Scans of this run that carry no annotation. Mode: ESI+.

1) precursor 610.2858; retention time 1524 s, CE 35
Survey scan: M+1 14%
strong (>30%): 398.217 449.181 448.194 397.185 578.285
medium (5-30%): 195.133 437.139 366.284 369.234 436.126 365.238 368.279 236.267
weak (<5%): 592.330 196.150 237.275 593.315 435.114 224.204 337.261 380.364 434.149 381.271

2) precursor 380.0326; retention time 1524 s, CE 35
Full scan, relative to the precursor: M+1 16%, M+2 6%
strong (>30%): 311.890

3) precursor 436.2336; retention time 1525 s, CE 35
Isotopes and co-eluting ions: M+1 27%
strong (>30%): 274.197 273.330 204.163 418.190 185.043
medium (5-30%): 400.301 233.179 404.220 186.080 427.082 245.975 262.088 159.135 236.735 407.926 195.007 192.126 358.240 325.392 145.169 238.796 214.084 359.142 314.195 152.038
weak (<5%): 379.987 419.156 167.016

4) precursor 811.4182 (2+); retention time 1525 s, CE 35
strong (>30%): 736.803 680.239 737.464
medium (5-30%): 788.340 1165.570 680.982 722.948 1164.671 666.573 789.025 793.606 1066.491 1222.519 728.172 665.850 1166.557
weak (<5%): 794.449 1065.536 802.520 308.336 1221.438 995.519 801.893 994.618 1223.546

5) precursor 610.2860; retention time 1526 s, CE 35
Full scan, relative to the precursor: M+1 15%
strong (>30%): 449.320 398.252 397.232 448.209 578.296
medium (5-30%): 195.097 437.192 369.331 366.238 368.332 436.158 365.255 196.202 236.229
weak (<5%): 593.279 592.296 577.360 435.241 404.011 237.252 337.303 336.293 192.137 561.197

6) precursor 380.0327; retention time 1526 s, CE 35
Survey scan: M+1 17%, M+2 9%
strong (>30%): 311.951

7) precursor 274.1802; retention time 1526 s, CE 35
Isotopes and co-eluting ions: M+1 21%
strong (>30%): 246.294
medium (5-30%): 256.233
weak (<5%): 204.216 232.269 215.196

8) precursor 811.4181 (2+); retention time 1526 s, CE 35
strong (>30%): 736.786 680.243 737.450
medium (5-30%): 1165.522 788.337 722.851 680.984 666.175 793.725 1222.468 1164.562 1066.446 1166.563 789.055 728.072
weak (<5%): 723.655 1065.447 802.118 666.911 1221.482 995.413 308.263 994.440 794.679 1223.496

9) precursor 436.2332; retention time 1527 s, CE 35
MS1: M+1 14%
strong (>30%): 274.080 273.139 418.323
medium (5-30%): 185.063 404.294 400.243 233.036 408.176 384.374 239.193 390.425 428.245 168.171 317.239 283.809 322.117 391.889 195.193 391.160 215.179 377.065 293.304 339.995 181.172 156.834 203.242 359.213 416.898

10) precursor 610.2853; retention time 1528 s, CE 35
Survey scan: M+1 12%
strong (>30%): 449.232 398.258 448.236 397.229
medium (5-30%): 578.307 366.287 195.121 437.268 369.110 436.273 236.104 196.141 368.158 365.211
weak (<5%): 237.164 592.320 593.257 577.308 435.210 337.144 414.281 224.062 561.361

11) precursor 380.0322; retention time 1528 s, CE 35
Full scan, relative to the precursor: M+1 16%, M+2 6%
strong (>30%): 311.915

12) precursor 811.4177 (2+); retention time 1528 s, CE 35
strong (>30%): 737.020 680.220
medium (5-30%): 680.984 1165.503 736.319 788.312 666.204 793.620 722.794 1164.559 1066.419 1222.424 789.051 1166.474
weak (<5%): 802.087 723.424 666.994 728.096 1065.537 995.416 1221.535 994.420 794.408 456.289

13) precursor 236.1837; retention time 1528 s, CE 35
strong (>30%): 86.114 87.182

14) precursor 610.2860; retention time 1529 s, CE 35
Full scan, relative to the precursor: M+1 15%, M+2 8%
strong (>30%): 398.210 449.196 448.212 397.203 578.249
medium (5-30%): 437.206 195.078 366.225 369.301 365.149 436.127 368.321 236.124
weak (<5%): 592.204 196.173 237.280 174.136 593.242 435.219 349.162

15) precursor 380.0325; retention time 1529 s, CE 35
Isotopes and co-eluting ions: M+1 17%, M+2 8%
strong (>30%): 311.968

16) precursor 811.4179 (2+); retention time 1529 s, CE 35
strong (>30%): 736.846 680.639
medium (5-30%): 737.533 788.527 680.025 1165.524 722.937 1222.484 666.212 1066.478 1164.592 727.974 794.001 666.864 1166.487
weak (<5%): 1065.480 802.123 995.430 1067.580 793.367 1221.441 1223.573 439.211 456.372 308.328

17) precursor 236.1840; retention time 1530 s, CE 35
strong (>30%): 86.088 87.120

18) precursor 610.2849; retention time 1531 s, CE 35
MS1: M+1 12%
strong (>30%): 449.242 398.283 397.356 448.240 578.273
medium (5-30%): 437.283 195.095 366.230 369.290 368.250 436.218 365.220 236.222
weak (<5%): 196.208 592.209 593.227 237.225 224.135 577.664 435.163 174.023 381.310 405.183 414.326

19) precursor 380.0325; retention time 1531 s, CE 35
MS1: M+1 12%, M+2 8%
strong (>30%): 312.010

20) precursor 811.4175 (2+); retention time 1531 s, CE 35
strong (>30%): 736.999 680.260
medium (5-30%): 736.364 788.355 1165.499 681.056 722.928 666.194 793.629 1164.554 1066.464 1222.519 737.985 728.090 789.110
weak (<5%): 1166.571 995.515 1065.571 667.021 1223.680 794.420 1221.579 994.427 801.994

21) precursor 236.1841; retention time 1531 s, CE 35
strong (>30%): 86.149 87.124
weak (<5%): 166.173

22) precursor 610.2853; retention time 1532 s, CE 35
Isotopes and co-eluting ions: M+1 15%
strong (>30%): 449.239 398.266 448.272 397.257 578.230
medium (5-30%): 437.225 195.076 366.254 369.225 436.096 368.111 236.197 592.456 196.151 365.244
weak (<5%): 593.383 337.218 414.338 561.216 434.324

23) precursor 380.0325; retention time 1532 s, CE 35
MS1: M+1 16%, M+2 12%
strong (>30%): 311.959

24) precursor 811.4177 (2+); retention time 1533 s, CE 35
strong (>30%): 736.771 680.230 737.475
medium (5-30%): 788.525 1165.538 680.921 666.191 722.814 1222.460 1066.390 794.077 1164.520 793.296 1166.496 666.956 723.592
weak (<5%): 1065.314 728.110 995.402 802.256 308.333 994.401 1223.604 681.598 1221.440 779.887 1359.688

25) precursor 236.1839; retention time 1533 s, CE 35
strong (>30%): 86.073 87.148
weak (<5%): 166.059

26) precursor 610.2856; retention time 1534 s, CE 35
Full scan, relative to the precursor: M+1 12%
strong (>30%): 398.212 449.242 448.225 397.252 578.226
medium (5-30%): 366.267 195.042 437.276 369.344 365.216 368.348 236.150 436.266 196.053 593.298
weak (<5%): 592.283 337.219 174.168 435.406 224.157

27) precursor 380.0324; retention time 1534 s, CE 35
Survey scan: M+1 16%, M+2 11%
strong (>30%): 311.938

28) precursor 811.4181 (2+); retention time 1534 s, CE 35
strong (>30%): 736.770 680.216
medium (5-30%): 737.426 788.531 680.976 1165.509 666.291 722.826 793.627 1164.498 1222.544 1066.559 728.150 1166.644 794.350
weak (<5%): 1223.509 995.507 1065.562 802.056 666.901 738.075 1221.429 994.403 723.490 308.232 780.612 789.539 1067.431

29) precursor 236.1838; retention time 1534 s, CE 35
strong (>30%): 86.092 87.114

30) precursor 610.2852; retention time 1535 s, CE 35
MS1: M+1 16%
strong (>30%): 398.223 449.216 448.220 397.216 578.335
medium (5-30%): 195.048 366.224 437.243 369.237 436.187 236.210 368.172 196.131
weak (<5%): 592.349 435.181 365.228 237.186 174.211 593.326 337.187 349.209 367.263 414.247 577.189 175.165

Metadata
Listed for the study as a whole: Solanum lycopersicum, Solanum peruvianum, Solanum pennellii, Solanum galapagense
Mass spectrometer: LTQ-FT (Thermo Fisher Scientific)
Sample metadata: tissue: fruit; cultivar: LA1777; organism: Solanum habrochaites
Project: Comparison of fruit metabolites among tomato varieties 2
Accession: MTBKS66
